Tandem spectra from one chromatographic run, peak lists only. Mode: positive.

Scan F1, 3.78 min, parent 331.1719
```
m/z=215.124; abundance=5
m/z=259.150; abundance=3
m/z=273.165; abundance=22
m/z=274.170; abundance=6
m/z=329.151; abundance=4
m/z=331.172; abundance=100
```

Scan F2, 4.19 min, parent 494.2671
```
m/z=133.084; abundance=4
m/z=177.109; abundance=5
m/z=491.259; abundance=8
m/z=491.755; abundance=5
m/z=494.267; abundance=100
```

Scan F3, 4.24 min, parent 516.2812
```
m/z=144.076; abundance=5
m/z=177.112; abundance=5
m/z=513.768; abundance=4
m/z=516.279; abundance=100
```

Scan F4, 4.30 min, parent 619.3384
```
m/z=437.226; abundance=5
m/z=481.247; abundance=3
m/z=525.284; abundance=3
m/z=616.329; abundance=6
m/z=616.834; abundance=6
m/z=617.331; abundance=6
m/z=619.340; abundance=100
```

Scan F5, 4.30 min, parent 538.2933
```
m/z=144.072; abundance=8
m/z=535.298; abundance=6
m/z=536.290; abundance=5
m/z=538.295; abundance=100
```

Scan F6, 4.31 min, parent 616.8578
```
m/z=393.205; abundance=96
m/z=437.230; abundance=96
m/z=525.286; abundance=100
m/z=569.315; abundance=95
```

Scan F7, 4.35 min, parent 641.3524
```
m/z=333.067; abundance=5
m/z=349.191; abundance=4
m/z=639.340; abundance=5
m/z=641.353; abundance=100
```

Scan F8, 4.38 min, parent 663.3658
```
m/z=133.085; abundance=6
m/z=481.260; abundance=6
m/z=569.318; abundance=8
m/z=660.859; abundance=6
m/z=663.365; abundance=100
```

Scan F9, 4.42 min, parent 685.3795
```
m/z=133.086; abundance=6
m/z=569.318; abundance=5
m/z=682.359; abundance=7
m/z=682.879; abundance=11
m/z=685.378; abundance=100
```

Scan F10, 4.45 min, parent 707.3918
```
m/z=133.085; abundance=8
m/z=704.371; abundance=7
m/z=705.372; abundance=5
m/z=707.391; abundance=100
```

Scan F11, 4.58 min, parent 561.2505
```
m/z=537.957; abundance=5
m/z=561.249; abundance=100
```

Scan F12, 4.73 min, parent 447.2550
```
m/z=331.201; abundance=6
m/z=389.250; abundance=21
m/z=390.253; abundance=5
m/z=447.256; abundance=100
```

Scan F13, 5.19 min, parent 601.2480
```
m/z=473.198; abundance=3
m/z=601.247; abundance=100
```

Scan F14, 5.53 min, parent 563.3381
```
m/z=447.297; abundance=3
m/z=505.332; abundance=14
m/z=563.339; abundance=100
```

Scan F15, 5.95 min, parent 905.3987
```
m/z=905.396; abundance=100
```

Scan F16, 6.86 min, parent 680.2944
```
m/z=155.070; abundance=16
m/z=217.103; abundance=10
m/z=430.161; abundance=6
m/z=680.291; abundance=100
```

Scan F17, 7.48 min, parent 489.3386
```
m/z=296.296; abundance=6
m/z=365.144; abundance=9
m/z=383.152; abundance=6
m/z=384.166; abundance=4
m/z=401.162; abundance=8
m/z=419.173; abundance=11
m/z=421.170; abundance=4
m/z=421.340; abundance=5
m/z=437.190; abundance=6
m/z=489.336; abundance=100
```

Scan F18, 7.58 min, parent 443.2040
```
m/z=142.939; abundance=11
m/z=361.177; abundance=4
m/z=363.248; abundance=7
m/z=437.185; abundance=4
m/z=443.203; abundance=100
```

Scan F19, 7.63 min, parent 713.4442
```
m/z=713.443; abundance=100
```

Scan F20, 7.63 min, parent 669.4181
```
m/z=666.076; abundance=4
m/z=669.418; abundance=100
```

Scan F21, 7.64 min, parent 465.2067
```
m/z=365.145; abundance=8
m/z=383.155; abundance=11
m/z=385.292; abundance=100
m/z=386.295; abundance=18
m/z=401.163; abundance=5
m/z=419.174; abundance=13
m/z=420.179; abundance=4
m/z=437.180; abundance=6
m/z=447.322; abundance=3
```

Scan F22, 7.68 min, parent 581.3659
```
m/z=579.338; abundance=4
m/z=581.364; abundance=100
```

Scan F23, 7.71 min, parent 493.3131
```
m/z=127.034; abundance=3
m/z=381.191; abundance=3
m/z=383.157; abundance=2
m/z=401.165; abundance=7
m/z=419.174; abundance=5
m/z=493.313; abundance=100
```

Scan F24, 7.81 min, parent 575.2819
```
m/z=371.168; abundance=4
m/z=455.327; abundance=7
m/z=456.338; abundance=5
m/z=575.283; abundance=100
```

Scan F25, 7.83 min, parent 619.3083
```
m/z=499.358; abundance=9
m/z=500.362; abundance=3
m/z=619.309; abundance=100
```

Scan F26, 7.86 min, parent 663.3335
```
m/z=142.942; abundance=2
m/z=543.390; abundance=5
m/z=544.389; abundance=2
m/z=545.391; abundance=2
m/z=661.395; abundance=3
m/z=663.335; abundance=100
```

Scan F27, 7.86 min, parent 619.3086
```
m/z=499.359; abundance=12
m/z=500.353; abundance=3
m/z=539.357; abundance=4
m/z=617.366; abundance=3
m/z=619.307; abundance=100
```

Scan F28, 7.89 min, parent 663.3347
```
m/z=371.157; abundance=4
m/z=563.403; abundance=7
m/z=661.393; abundance=13
m/z=663.336; abundance=100
```

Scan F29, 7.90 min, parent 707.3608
```
m/z=587.421; abundance=4
m/z=705.425; abundance=4
m/z=707.362; abundance=100
```

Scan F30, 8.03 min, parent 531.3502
```
m/z=529.316; abundance=5
m/z=531.349; abundance=100
```

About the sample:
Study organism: Homo sapiens
Acquired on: maXis
Sample: material: child mattress dust; health: no asthma
Study: Mattress Dust
Keywords: asthma
Accession: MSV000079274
